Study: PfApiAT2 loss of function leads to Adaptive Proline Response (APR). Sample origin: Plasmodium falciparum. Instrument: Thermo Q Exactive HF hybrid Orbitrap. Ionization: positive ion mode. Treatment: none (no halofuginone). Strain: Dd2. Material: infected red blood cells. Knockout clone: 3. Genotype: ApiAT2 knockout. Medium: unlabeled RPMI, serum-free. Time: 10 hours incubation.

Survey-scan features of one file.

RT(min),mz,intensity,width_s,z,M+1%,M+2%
14.12,689.636,2.4e5,2,-,-,-
14.13,688.454,1.1e6,3,-,-,-
14.13,796.050,5.6e5,1,-,-,-
14.13,631.209,3.8e5,5,-,-,-
14.13,754.947,3.3e5,4,-,-,-
14.13,722.570,3.1e5,6,-,-,-
14.13,758.800,2.5e5,4,-,-,-
14.13,757.750,7.3e5,2,-,-,-
14.13,756.248,4.8e5,2,-,-,-
14.13,720.951,3.7e5,2,-,-,-
14.13,719.428,3.6e5,3,-,-,-
14.13,719.854,2.8e5,7,-,-,-
14.13,799.418,2.8e5,4,-,-,-
14.13,754.794,2.6e5,2,-,-,-
14.13,719.710,2.5e5,5,-,-,-
14.14,796.945,2.1e6,14,-,-,-
14.14,721.381,1.8e6,11,-,-,-
14.14,794.628,4.3e5,2,1,47,-
14.14,794.572,4.2e5,12,-,-,-
14.14,688.545,1.3e6,5,-,-,-
14.14,688.410,9.3e5,1,-,-,-
14.14,796.788,7.8e5,2,-,-,-
14.14,719.283,4.5e5,2,-,-,-
14.14,757.650,4.4e5,2,2,128,-
14.14,794.417,4.4e5,4,-,-,-
14.14,797.580,4.4e5,5,-,-,-
14.14,755.696,4.2e5,5,-,-,-
14.14,793.154,4.1e5,2,-,-,-
14.14,753.797,3.3e5,2,-,-,-
14.14,795.518,2.9e5,4,-,-,-
14.14,720.667,2.9e5,9,-,-,-
14.14,689.588,2.6e5,2,-,-,-
14.14,718.522,2.6e5,4,-,-,-
14.15,688.774,7.1e5,1,-,-,-
14.15,760.046,2.9e5,4,-,-,-
14.15,796.734,2.7e5,9,-,-,-
14.15,754.198,2.4e5,1,-,-,-
14.15,756.998,5.6e5,2,-,-,-
14.15,756.600,4.2e5,3,-,-,-
14.15,722.238,4.2e5,10,-,-,-
14.15,755.045,3.8e5,2,-,-,-
14.15,796.525,3.7e5,3,-,-,-
14.15,794.942,3.1e5,4,-,-,-
14.15,755.348,2.8e5,5,-,-,-
14.16,794.522,5.3e5,3,-,-,-
14.16,758.347,4.8e5,3,-,-,-
14.16,796.418,5.9e5,2,-,-,-
14.16,794.366,5.2e5,2,-,-,-
14.16,759.245,3.3e5,4,-,-,-
14.16,689.682,2.4e5,1,-,-,-
14.16,758.398,7.7e5,2,-,-,-
14.16,798.367,5.4e5,2,-,-,-
14.16,720.617,4.7e5,4,-,-,-
14.16,756.897,3.3e5,4,-,-,-
14.16,755.794,2.7e5,3,-,-,-
14.16,754.395,2.5e5,2,-,-,-
14.17,689.544,4.2e5,4,-,-,-
14.17,722.142,3.4e5,2,-,-,-
14.17,756.346,8.3e5,1,-,-,-
14.17,757.896,3.3e5,4,1,49,62
14.18,721.476,1.3e6,3,-,-,-
14.18,796.261,3.8e5,6,-,-,-
14.18,687.817,3.3e5,2,-,-,-
14.18,797.839,2.6e5,4,-,-,-
14.18,755.596,2.5e5,5,-,-,-
14.18,757.598,9.2e5,1,-,-,-
14.18,754.896,6.1e5,2,-,-,-
14.18,758.499,6.1e5,2,-,-,-
14.18,658.566,5.5e5,1,-,-,-
14.18,796.791,5.5e5,2,-,-,-
14.18,722.096,3.4e5,3,-,-,-
14.18,754.443,3.0e5,7,-,-,-
14.18,797.683,2.4e5,6,-,-,-
14.19,689.500,4.0e5,2,-,-,-
14.19,754.499,3.7e5,2,-,-,-
14.19,720.474,3.7e5,8,-,-,-
14.19,631.293,3.5e5,3,-,-,-
14.19,796.203,3.0e5,1,-,-,-
14.19,756.300,3.0e5,3,2,115,-
14.19,754.347,2.9e5,2,-,-,-
14.19,799.945,2.7e5,1,-,-,-
14.19,797.420,8.5e5,3,-,-,-
14.19,721.000,4.8e5,1,-,-,-
14.19,720.375,4.2e5,3,-,-,-
14.19,794.216,4.1e5,3,-,-,-
14.19,720.573,3.2e5,2,-,-,-
14.19,796.103,3.0e5,3,-,-,-
14.19,722.046,2.7e5,1,-,-,-
14.20,720.334,3.1e5,5,-,-,-
14.20,755.051,3.1e5,2,-,-,-
14.20,689.363,2.8e5,3,-,-,-
14.20,797.735,2.6e5,3,-,-,-
14.20,723.282,2.6e5,2,-,-,-
14.20,794.466,3.1e5,1,-,-,-
14.20,755.297,2.5e5,5,-,-,-
14.21,797.473,6.4e5,1,-,-,-
14.21,689.547,3.8e5,2,-,-,-
14.21,756.251,3.2e5,5,-,-,-
14.22,755.150,3.7e5,3,-,-,-
14.22,720.382,3.7e5,4,-,-,-
14.22,798.156,6.2e5,1,-,-,-
14.22,658.523,3.2e5,4,-,-,-
14.23,799.260,3.7e5,2,-,-,-
14.23,756.998,3.6e5,4,-,-,-
14.23,759.497,3.5e5,1,-,-,-
14.23,758.248,5.5e5,1,-,-,-
14.23,798.836,3.0e5,3,-,-,-
14.23,758.049,2.4e5,3,-,-,-
14.24,798.420,3.9e5,5,-,-,-
14.24,759.298,3.4e5,2,2,46,-
14.24,796.474,3.1e5,7,-,-,-
14.24,720.714,2.4e5,2,-,-,-
14.24,658.609,5.0e5,3,-,-,-
14.24,757.698,4.0e5,2,-,-,-
14.24,722.332,3.8e5,3,-,-,-
14.25,798.051,4.2e5,2,-,-,-
14.25,759.348,3.6e5,2,-,-,-
14.25,758.150,3.2e5,4,-,-,-
14.25,688.500,7.7e5,1,-,-,-
14.25,722.381,5.5e5,1,1,57,-
14.25,755.198,4.4e5,2,-,-,-
14.25,758.298,3.9e5,2,-,-,-
14.25,799.365,3.9e5,5,-,-,-
14.25,754.197,3.5e5,5,-,-,-
14.25,795.419,3.0e5,2,-,-,-
14.25,723.475,2.5e5,2,-,-,-
14.25,794.047,2.9e5,2,-,-,-
14.25,794.948,2.4e5,3,-,-,-
14.26,719.142,2.8e5,7,-,-,-
14.26,722.285,2.9e5,2,-,-,-
14.26,658.784,2.8e5,2,-,-,-
14.26,798.000,2.8e5,1,-,-,-
14.27,755.097,3.0e5,2,2,50,-
14.27,688.820,2.9e5,1,-,-,-
14.27,798.524,2.6e5,3,-,-,-
14.27,756.601,2.4e5,3,-,-,-
14.27,798.156,5.8e5,1,-,-,-
14.27,723.092,3.3e5,1,-,-,-
14.27,796.052,3.0e5,2,-,-,-
14.27,796.151,2.4e5,5,-,-,-
14.27,799.523,2.4e5,5,-,-,-
14.28,797.420,5.1e5,3,-,-,-
14.28,658.653,4.5e5,2,-,-,-
14.28,721.477,5.5e5,3,-,-,-
14.28,758.198,3.5e5,2,2,49,-
14.28,798.263,3.1e5,1,-,-,-
14.28,720.524,2.7e5,3,-,-,-
14.28,798.581,2.5e5,1,-,-,-
14.28,799.839,2.5e5,4,-,-,-
14.28,689.681,2.4e5,2,-,-,-
14.29,758.298,4.4e5,4,-,-,-
14.29,722.139,2.5e5,7,-,-,-
14.30,798.105,3.8e5,2,-,-,-
14.30,796.313,3.1e5,3,-,-,-
14.31,757.050,3.6e5,5,-,-,-
14.31,758.498,3.0e5,4,-,-,-
14.31,688.365,3.5e5,2,-,-,-
14.31,798.050,3.2e5,1,1,34,-
14.31,186.213,2.5e5,4,-,-,-
14.32,794.164,2.5e5,1,-,-,-
14.32,794.263,2.4e5,4,-,-,-
14.32,757.600,5.3e5,4,-,-,-
14.32,758.249,3.2e5,4,-,-,-
14.32,721.001,2.4e5,2,-,-,-
14.32,755.696,2.4e5,2,-,-,-
14.33,721.525,5.1e5,2,1,46,-
14.33,796.842,4.6e5,1,-,-,-
14.33,688.409,3.8e5,1,-,-,-
14.33,688.501,3.5e5,1,-,-,-
14.33,798.472,3.3e5,4,-,-,-
14.33,722.286,3.0e5,3,-,-,-
14.34,721.478,4.8e5,2,-,-,-
14.34,758.098,3.7e5,3,-,-,-
14.34,720.467,2.5e5,2,-,-,-
14.34,796.419,2.5e5,4,-,-,-
14.35,758.399,3.3e5,2,-,-,-
14.35,186.212,2.7e5,2,-,-,-
14.36,799.312,2.4e5,3,-,-,-
14.36,688.409,3.7e5,3,-,-,-
14.37,723.285,4.2e5,2,-,-,-
14.37,758.550,2.7e5,2,-,-,-
14.37,797.577,2.8e5,3,-,-,-
14.38,798.314,3.8e5,2,-,-,-
14.38,798.262,2.8e5,1,-,-,-
14.39,721.522,3.6e5,1,-,-,-
14.39,799.417,3.3e5,1,-,-,-
14.40,186.213,3.1e5,7,-,-,-
14.40,215.088,2.4e5,2,-,-,-
14.42,796.999,8.2e5,2,-,-,-
14.42,754.947,2.6e5,3,-,-,-
14.42,797.946,2.4e5,3,-,-,-
14.43,757.500,4.9e5,1,-,-,-
14.43,688.637,6.5e5,2,-,-,-
14.43,721.524,3.9e5,5,-,-,-
14.44,757.399,5.3e5,3,-,-,-
14.44,722.284,2.8e5,2,-,-,-
14.45,757.149,5.1e5,2,-,-,-
14.45,758.399,3.1e5,4,-,-,-
14.46,721.047,2.4e5,2,-,-,-
14.46,756.448,3.8e5,2,-,-,-
